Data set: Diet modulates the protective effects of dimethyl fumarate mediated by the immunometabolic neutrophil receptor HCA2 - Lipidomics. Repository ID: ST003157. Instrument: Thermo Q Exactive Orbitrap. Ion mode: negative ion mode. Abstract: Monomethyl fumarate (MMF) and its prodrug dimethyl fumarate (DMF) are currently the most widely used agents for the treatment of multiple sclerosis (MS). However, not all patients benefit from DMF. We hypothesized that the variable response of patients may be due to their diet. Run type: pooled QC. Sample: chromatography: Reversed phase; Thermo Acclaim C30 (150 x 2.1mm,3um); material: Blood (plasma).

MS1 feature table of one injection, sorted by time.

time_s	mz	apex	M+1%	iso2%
872	792.864	9.4e4	-	-
872	1251.588	8.9e4	52	-
872	534.928	8.2e4	-	-
872	378.155	6.4e4	-	-
872	822.567	6.2e4	-	-
872	882.631	6.0e4	-	-
872	734.500	5.9e4	-	-
872	680.623	5.6e4	45	-
872	860.852	5.5e4	-	-
872	806.880	5.1e4	-	-
872	384.937	4.4e4	-	-
872	630.498	3.4e4	-	-
872	890.554	3.3e4	-	-
872	807.616	3.3e4	-	-
872	726.629	3.2e4	-	-
872	582.884	3.2e4	-	-
874	800.666	5.3e5	51	14
874	911.653	3.9e5	49	16
874	766.543	3.8e5	48	12
874	984.711	3.5e5	64	21
874	783.641	2.5e5	50	16
874	792.616	2.4e5	45	14
874	979.640	2.1e5	56	21
874	768.639	1.9e5	48	14
874	836.643	1.8e5	43	31
874	1047.628	1.6e5	53	20
874	914.660	1.4e5	51	-
874	656.514	1.1e5	44	-
874	1183.603	9.8e4	55	17
874	1052.699	9.8e4	84	-
874	1551.901	8.2e4	-	-
874	862.601	7.8e4	62	-
874	1470.909	7.1e4	89	35
874	1319.575	6.9e4	49	-
874	1508.925	5.7e4	-	-
874	889.719	4.7e4	-	-
874	1387.564	4.7e4	-	-
874	639.523	4.5e4	-	-
874	1188.674	4.3e4	87	-
874	1120.687	4.1e4	79	-
874	1068.504	3.9e4	-	-
874	629.495	3.5e4	-	-
874	732.595	3.4e4	-	-
874	1455.552	3.3e4	-	-
874	1074.680	3.3e4	-	-
876	796.552	1.7e5	46	-
876	1115.614	1.3e5	58	20
876	774.418	1.1e5	45	45
876	784.447	1.0e5	45	-
876	885.380	9.2e4	49	-
876	864.539	9.0e4	43	-
876	932.527	6.5e4	52	-
876	875.351	5.7e4	50	-
876	472.835	5.5e4	-	-
876	666.844	5.1e4	-	-
876	1000.515	5.0e4	-	-
876	764.389	4.4e4	-	-
876	1256.660	4.0e4	54	-
876	612.872	3.9e4	-	-
876	1136.492	3.3e4	-	-
876	530.868	3.1e4	-	-
879	872.583	4.3e5	54	18
879	814.600	2.9e5	46	-
879	940.571	2.3e5	53	18
879	1076.547	1.4e5	53	-
879	1016.730	1.2e5	60	-
879	1144.534	1.0e5	52	22
879	598.856	6.3e4	-	-
879	970.724	5.8e4	-	-
879	1280.507	5.3e4	-	-
879	950.526	5.2e4	67	-
879	882.588	4.9e4	-	-
879	1086.500	4.0e4	-	-
879	1348.492	4.0e4	78	-
879	1018.513	4.0e4	-	-
881	818.630	3.8e5	-	-
881	1008.559	1.8e5	55	-
881	810.461	1.1e5	57	-
881	1212.522	7.3e4	52	-
881	901.366	6.2e4	50	-
881	655.511	6.1e4	-	-
881	665.540	6.0e4	-	-
881	734.832	4.0e4	-	-
881	510.884	3.8e4	-	-
881	824.475	3.5e4	-	-
883	894.663	3.0e5	62	-
883	800.434	1.5e5	43	33
883	682.530	1.2e5	44	-
883	911.395	1.0e5	49	-
883	790.404	7.0e4	-	-
883	962.651	5.3e4	-	-
883	828.578	3.8e4	-	-
885	914.553	2.8e5	-	-
885	983.545	1.1e5	-	-
885	886.617	5.5e4	-	-
888	1333.587	3.5e5	-	-
888	819.634	2.1e5	-	-
888	1211.629	2.0e5	66	-
888	704.561	1.7e5	-	-
888	1347.602	1.2e5	-	-
888	686.425	1.1e5	-	-
888	1343.540	1.1e5	-	-
888	498.785	5.6e4	-	-
890	1139.580	4.8e5	63	24
890	1007.664	3.1e5	55	-
890	1207.568	2.9e5	66	40
890	901.702	2.8e5	64	-
890	2078.274	2.5e5	87	70
890	824.663	2.3e5	59	-
890	872.640	1.8e5	-	-
890	1591.249	1.8e5	-	-
890	1275.554	1.7e5	54	-
890	1078.626	1.7e5	58	-
890	1797.301	1.7e5	65	-
890	924.505	1.6e5	-	-
890	987.633	1.5e5	57	-
890	438.098	1.5e5	-	-
890	1002.606	1.4e5	-	-
890	1954.257	1.4e5	-	-
890	1952.253	1.3e5	-	-
890	2146.256	1.3e5	133	81
890	2088.225	1.2e5	-	-
890	1823.320	1.2e5	-	-
890	969.688	9.2e4	-	-
890	1147.617	8.9e4	-	-
890	658.394	8.4e4	-	-
890	1221.583	7.4e4	-	-
890	409.311	5.3e4	-	-
893	2295.565	5.4e5	126	-
893	2010.283	4.6e5	111	62
893	874.666	4.5e5	52	-
893	1170.290	4.3e5	167	-
893	2619.985	4.3e5	83	-
893	915.634	4.2e5	57	52
893	742.539	4.1e5	-	-
893	983.621	3.4e5	51	46
893	2687.970	3.4e5	72	-
893	1679.109	3.2e5	-	-
893	2364.555	3.0e5	-	-
893	1017.620	3.0e5	71	-
893	1646.119	2.9e5	-	-
893	666.512	2.9e5	44	-
893	2484.022	2.9e5	-	-
893	960.705	2.8e5	-	-
893	2755.953	2.8e5	-	-
893	2551.004	2.8e5	173	94
893	1025.589	2.8e5	-	-
893	293.175	2.7e5	28	-
893	1075.655	2.7e5	66	-
893	2824.948	2.3e5	-	-
893	957.603	2.3e5	53	-
893	920.675	2.1e5	67	-
893	936.630	2.0e5	45	-
893	1884.266	1.9e5	126	66
893	650.610	1.9e5	-	-
893	1204.281	1.9e5	200	-
893	1272.269	1.6e5	-	-
893	1817.286	1.5e5	-	-
893	1279.615	1.3e5	80	-
893	696.614	1.3e5	-	-
893	1821.343	1.2e5	-	-
893	2757.957	1.2e5	-	-
893	1085.607	1.2e5	-	-
893	1037.677	1.2e5	-	-
893	1055.621	1.1e5	-	-
893	1891.299	1.1e5	69	-
893	1933.274	1.1e5	-	-
893	1161.566	1.1e5	-	-
893	1070.592	1.0e5	-	-
893	2020.243	9.6e4	156	-
893	799.604	8.7e4	-	-
893	1121.598	8.7e4	-	-
893	1123.608	8.0e4	-	-
896	840.658	5.4e5	54	-
896	1618.877	4.1e5	72	33
896	361.163	3.9e5	30	-
896	794.650	2.7e5	-	-
896	1143.640	2.4e5	51	-
896	942.654	2.2e5	65	-
896	1051.610	2.2e5	85	54
896	1273.274	2.0e5	-	-
896	1467.913	2.0e5	-	-
896	798.565	1.9e5	-	-
896	1306.766	1.8e5	-	-
896	2433.557	1.3e5	-	-
896	1187.584	1.2e5	-	-
896	1686.864	1.1e5	103	-
896	802.563	1.1e5	60	-
896	2028.260	1.1e5	-	-
896	1864.283	1.0e5	117	-
896	1340.760	1.0e5	-	-
896	1009.623	9.6e4	-	-
896	1105.662	9.4e4	-	-
896	1214.602	8.8e4	-	-
896	1191.596	6.8e4	-	-
900	1265.598	5.8e5	49	23
900	664.589	5.1e5	50	-
900	806.608	4.6e5	50	24
900	845.653	3.0e5	-	-
900	618.583	2.9e5	-	-
